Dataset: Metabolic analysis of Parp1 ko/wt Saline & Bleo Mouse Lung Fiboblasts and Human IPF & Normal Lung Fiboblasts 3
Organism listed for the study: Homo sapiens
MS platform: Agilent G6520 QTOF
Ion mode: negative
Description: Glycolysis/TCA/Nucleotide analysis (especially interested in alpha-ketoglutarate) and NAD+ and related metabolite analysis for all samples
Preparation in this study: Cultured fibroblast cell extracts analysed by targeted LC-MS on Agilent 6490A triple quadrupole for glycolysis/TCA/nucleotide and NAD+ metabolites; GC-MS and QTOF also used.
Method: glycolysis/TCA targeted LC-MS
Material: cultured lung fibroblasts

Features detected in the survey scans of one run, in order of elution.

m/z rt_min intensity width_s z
299.005 18.54 6.1e2 9 -
248.046 18.56 8.0e2 12 -
219.845 18.58 6.3e2 27 -
259.023 18.58 6.0e2 10 -
174.057 18.58 5.1e2 10 -
693.966 18.59 5.2e2 10 -
171.102 18.61 9.9e2 58 -
270.937 18.61 7.9e2 14 -
235.176 18.61 6.9e2 15 -
265.041 18.61 5.0e2 8 -
311.908 18.63 5.6e2 66 -
223.019 18.66 6.5e2 5 -
235.182 18.66 5.9e2 9 -
270.941 18.69 6.5e2 24 -
177.038 18.69 5.7e2 61 -
257.923 18.71 8.7e2 9 -
274.051 18.71 6.5e2 39 -
1007.999 18.73 6.4e2 104 -
339.034 18.73 6.0e2 24 -
195.906 18.74 8.8e2 29 -
364.888 18.74 8.7e2 81 -
259.920 18.74 6.5e2 25 -
287.911 18.76 8.4e2 43 -
192.956 18.76 6.9e2 14 -
156.946 18.76 6.0e2 25 -
339.028 18.76 5.9e2 12 -
503.273 18.78 7.7e2 118 -
299.080 18.79 8.8e2 14 -
299.004 18.79 7.5e2 20 -
160.841 18.79 6.1e2 39 -
271.157 18.79 5.7e2 9 -
191.022 18.79 5.7e2 9 -
347.040 18.81 1.1e3 10 -
581.956 18.81 8.4e2 42 -
1034.990 18.81 6.9e2 116 -
470.257 18.81 6.5e2 20 -
211.928 18.81 4.9e2 16 -
345.081 18.83 8.0e2 19 -
223.020 18.83 6.3e2 15 -
253.217 18.83 5.3e2 13 -
255.090 18.84 8.4e2 17 -
208.071 18.84 8.3e2 11 -
129.091 18.84 7.0e2 11 -
195.810 18.84 6.4e2 35 -
155.946 18.86 6.9e2 48 -
255.093 18.87 7.7e2 15 -
257.926 18.87 6.5e2 20 -
488.279 18.87 5.4e2 16 -
255.824 18.89 7.4e2 11 -
661.370 18.89 5.6e2 54 -
292.890 18.91 8.8e2 67 -
270.936 18.91 6.1e2 9 -
472.247 18.91 5.2e2 31 -
982.294 18.92 8.3e2 11 -
332.914 18.92 8.2e2 39 -
156.944 18.92 6.9e2 43 -
314.908 18.94 7.5e2 29 -
329.924 18.94 6.4e2 15 -
235.177 18.94 6.4e2 10 -
209.066 18.94 5.9e2 27 -
173.078 18.94 5.1e2 12 -
265.043 18.94 4.9e2 8 -
208.075 18.96 6.9e2 7 -
211.931 18.96 6.6e2 20 -
248.046 18.97 7.6e2 10 -
1063.019 18.97 6.3e2 48 -
195.034 18.97 5.8e2 11 -
248.041 19.02 7.8e2 9 -
257.816 19.02 7.4e2 19 -
433.294 19.02 6.3e2 76 -
171.102 19.04 9.5e2 27 -
259.025 19.04 5.4e2 12 -
186.974 19.04 5.1e2 13 -
116.971 19.06 1.1e3 10 -
129.091 19.06 7.1e2 47 -
212.928 19.06 5.9e2 5 -
978.972 19.06 5.7e2 24 -
305.022 19.06 5.6e2 11 -
208.071 19.07 7.8e2 90 -
310.899 19.07 7.1e2 27 -
197.805 19.07 5.8e2 8 -
515.285 19.07 5.3e2 14 -
162.838 19.09 5.9e2 22 -
287.915 19.11 6.4e2 15 -
270.936 19.11 5.1e2 10 -
857.968 19.12 9.7e2 9 -
195.902 19.14 6.2e2 10 -
425.093 19.14 5.4e2 6 -
489.277 19.19 1.0e3 70 -
380.995 19.19 6.9e2 12 -
1080.009 19.21 6.7e2 58 -
709.942 19.21 5.0e2 15 -
176.983 19.21 4.9e2 9 -
71.032 19.22 5.1e2 13 -
693.970 19.22 5.1e2 18 -
90.018 19.24 8.2e2 14 -
235.177 19.24 7.0e2 5 -
152.046 19.26 1.0e3 11 -
425.088 19.26 7.5e2 6 -
89.043 19.26 6.7e2 16 -
